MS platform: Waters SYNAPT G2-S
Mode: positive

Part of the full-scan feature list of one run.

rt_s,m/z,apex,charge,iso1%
23,438.2659,2.7e3,-,-
23,784.4903,2.7e3,-,-
23,370.2695,2.7e3,-,-
23,555.2979,2.7e3,-,-
23,441.3211,2.6e3,-,-
23,421.2766,2.6e3,-,-
23,637.3040,2.6e3,-,-
23,790.5510,2.6e3,-,-
23,358.9799,2.5e3,-,-
23,379.3043,2.5e3,-,-
23,441.3674,2.5e3,-,-
23,623.4504,2.5e3,-,-
23,438.3429,2.5e3,-,-
23,644.4589,2.5e3,-,-
23,848.5145,2.4e3,-,-
23,335.1673,2.4e3,-,-
23,530.2338,2.4e3,-,-
23,409.3455,2.4e3,-,-
23,413.2341,2.3e3,-,-
23,709.4206,2.3e3,-,-
23,353.2151,2.3e3,-,-
23,615.9552,2.3e3,-,-
23,511.2714,2.2e3,-,-
23,336.3257,2.2e3,-,-
23,541.2609,2.2e3,-,-
23,175.1479,2.2e3,-,-
23,507.3278,2.2e3,-,-
23,766.5291,2.1e3,-,-
23,431.3513,2.1e3,-,-
23,95.0859,2.0e3,-,-
23,463.3015,2.0e3,-,-
23,226.1801,2.0e3,-,-
23,543.3411,2.0e3,-,-
23,159.1168,2.0e3,-,-
23,391.2350,1.9e3,-,-
23,601.4385,1.9e3,-,-
23,920.6494,1.8e3,-,-
23,463.3525,1.8e3,-,-
23,725.5180,1.7e3,-,-
23,531.4158,1.7e3,-,-
